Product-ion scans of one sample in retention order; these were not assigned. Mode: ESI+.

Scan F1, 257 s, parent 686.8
HIGH, 40-100%: 428.8	429.8	430.8 | MID, 10-40%: 360.5 | LOW, 0-10%: 354.8	355.8	356.8	358.4	359.5	374.4	388.2	428.1	431.8	444.7	446.7	461.8	652.6	668.6

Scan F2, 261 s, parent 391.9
HIGH, 40-100%: 148.9	260.3	278.6 | MID, 10-40%: 166.7 | LOW, 0-10%: 111.8	112.6	148.2	163.0	180.5	258.0	277.4	279.6

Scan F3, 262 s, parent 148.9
HIGH, 40-100%: 148.9 | LOW, 0-10%: 72.2	72.9	105.0	106.3	116.3	120.6	121.7	130.2	130.9	132.8

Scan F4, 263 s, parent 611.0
HIGH, 40-100%: 354.8	355.7 | MID, 10-40%: 298.6	370.9	371.7	386.4	610.8 | LOW, 0-10%: 238.5	239.6	284.7	285.7	299.6	372.6	373.5	387.3	489.5	577.7	593.6

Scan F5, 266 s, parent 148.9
HIGH, 40-100%: 148.9 | MID, 10-40%: 130.6 | LOW, 0-10%: 45.6	73.0	94.6	104.8	120.1	120.9	121.6	132.3

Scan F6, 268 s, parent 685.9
HIGH, 40-100%: 428.8	429.8	430.8 | MID, 10-40%: 354.7	355.8	358.6	359.5 | LOW, 0-10%: 238.8	285.9	298.4	356.7	357.8	360.5	372.7	445.8	461.4	667.5	686.0

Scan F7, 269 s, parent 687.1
HIGH, 40-100%: 429.8	430.8	431.8 | MID, 10-40%: 356.8	357.9	358.8	359.6	360.5	361.4	428.8 | LOW, 0-10%: 286.2	299.4	354.8	373.3	463.0	463.7	653.3	686.7

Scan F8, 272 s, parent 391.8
HIGH, 40-100%: 148.9	260.4	278.6 | MID, 10-40%: 166.7 | LOW, 0-10%: 112.5	149.7	162.8	165.7	167.7	180.5	257.9	258.8	259.6	277.6	279.7

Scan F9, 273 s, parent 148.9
HIGH, 40-100%: 148.9 | LOW, 0-10%: 58.8	72.7	102.6	104.7	116.7	120.7	121.9	129.7	130.7	131.5

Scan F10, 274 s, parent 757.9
HIGH, 40-100%: 298.4	502.7 | MID, 10-40%: 358.4	428.7 | LOW, 0-10%: 266.7	280.9	282.6	284.6	296.8	311.8	312.5	342.0	344.4	354.8	357.6	414.7	428.1	446.2

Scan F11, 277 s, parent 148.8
HIGH, 40-100%: 148.9 | MID, 10-40%: 130.7 | LOW, 0-10%: 42.6	80.7	86.0	104.9	107.9	116.6	120.8	129.8	131.9	134.8

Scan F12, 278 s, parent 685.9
HIGH, 40-100%: 428.8	429.8 | MID, 10-40%: 358.8	430.8 | LOW, 0-10%: 284.6	285.6	298.6	299.6	354.8	355.7	356.8	357.8	359.6	360.5	445.8	461.7	666.2	667.6

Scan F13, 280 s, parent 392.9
HIGH, 40-100%: 148.9	149.8	166.6	261.4	278.7	279.7 | MID, 10-40%: 167.6	260.5 | LOW, 0-10%: 112.7	113.7	121.4	150.9	156.5	165.8	259.5	262.2	280.5	374.9

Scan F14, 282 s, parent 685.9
HIGH, 40-100%: 428.8	429.8	430.8 | MID, 10-40%: 358.5	359.4 | LOW, 0-10%: 238.5	284.6	298.5	354.7	355.8	356.8	360.5	372.7	444.9	445.8	460.6	651.6	667.4

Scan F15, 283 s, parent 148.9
HIGH, 40-100%: 148.8 | LOW, 0-10%: 72.7	85.8	104.8	107.0	116.5	121.8	130.7	131.7	133.9

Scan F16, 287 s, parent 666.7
HIGH, 40-100%: 234.9	453.5	475.8	550.7	579.4	609.2	610.2	616.6	617.9	620.9	652.2 | MID, 10-40%: 322.0	458.6	493.8	508.5	540.0	622.7	649.2

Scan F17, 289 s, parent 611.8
HIGH, 40-100%: 354.8	355.8 | MID, 10-40%: 284.6	298.8	299.5	356.8	593.5 | LOW, 0-10%: 240.5	285.9	286.7	298.1	300.5	371.8	372.7	373.5	387.4	388.6	611.9

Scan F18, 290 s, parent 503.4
HIGH, 40-100%: 258.8	297.9	325.6	361.6	369.2	374.7	387.9	406.6	414.8	438.4	445.0	458.2	459.9	485.8 | MID, 10-40%: 238.8	243.6	262.8	494.1

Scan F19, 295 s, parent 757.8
HIGH, 40-100%: 298.4	502.7 | MID, 10-40%: 358.4	414.7	428.8 | LOW, 0-10%: 238.3	266.7	268.8	280.9	282.5	296.6	297.3	312.5	342.4	344.5	354.8	444.7	740.4

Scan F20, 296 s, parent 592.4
HIGH, 40-100%: 309.6	403.0	420.5	464.1	465.4	479.7	524.1	533.2	545.8	578.0 | MID, 10-40%: 347.8	381.6	385.4	391.9	433.3	481.6	574.4	576.6

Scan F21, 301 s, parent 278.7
HIGH, 40-100%: 148.8	166.7	204.5	260.7	278.8 | MID, 10-40%: 259.9	264.3 | LOW, 0-10%: 108.9	115.3	136.0	149.7	194.8	200.2	203.7	221.7	241.5	249.5	261.7

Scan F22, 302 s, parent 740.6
HIGH, 40-100%: 512.1	636.4	696.0	740.9 | MID, 10-40%: 307.8	503.7	539.8	565.8	577.9	582.3	601.5	650.1	713.6

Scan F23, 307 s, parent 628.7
HIGH, 40-100%: 392.9	415.1	487.4	539.1	610.2 | MID, 10-40%: 238.9	324.9	382.8	383.7	457.0	461.3	578.5	629.0

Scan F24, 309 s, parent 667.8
HIGH, 40-100%: 378.0	495.5	500.4	508.8	652.6 | MID, 10-40%: 364.9	461.3	511.1

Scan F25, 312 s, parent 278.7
HIGH, 40-100%: 166.6	204.5	260.6	278.9 | MID, 10-40%: 149.0	258.5 | LOW, 0-10%: 119.8	180.9	191.6	193.7	206.8	209.8	220.9	233.8	249.5	250.6	261.9	262.6

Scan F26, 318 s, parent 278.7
HIGH, 40-100%: 148.8	204.4	278.9 | MID, 10-40%: 166.1	166.8	235.9	260.2	261.0 | LOW, 0-10%: 101.0	155.0	179.8	180.4	214.1	218.9	221.9	232.9	236.8	265.5

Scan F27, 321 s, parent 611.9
HIGH, 40-100%: 354.8	355.8	356.8 | MID, 10-40%: 284.6	299.7	372.6	578.7	612.0 | LOW, 0-10%: 240.3	286.7	298.1	298.9	300.6	371.6	386.1	387.6	577.5	593.6

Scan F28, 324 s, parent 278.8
HIGH, 40-100%: 204.6	278.8 | MID, 10-40%: 148.8	166.6	260.0	260.8 | LOW, 0-10%: 136.9	144.4	165.9	178.8	196.6	202.4	218.7	222.0	234.1	241.9	250.6	263.8

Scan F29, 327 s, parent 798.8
HIGH, 40-100%: 472.8	516.2	591.0	673.1	710.0	719.6	737.6	738.9	766.9	798.5 | MID, 10-40%: 297.3	384.1	427.3	428.7	530.9	670.1	678.0	723.0

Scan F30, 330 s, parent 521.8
HIGH, 40-100%: 409.6 | MID, 10-40%: 351.3	395.0	395.6 | LOW, 0-10%: 221.7	283.6	297.4	298.6	300.0	300.6	331.5	333.6	337.1	350.0	365.6	408.0	504.6	521.9

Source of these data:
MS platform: LCQ Advantage
Run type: medium control
Treatment: taurolithocholic acid (TLCA)
Study: Biofilm inhibitor taurolithocholic acid alters colony morphology, specialized metabolism, and virulence of Pseudomonas aeruginosa
Accession: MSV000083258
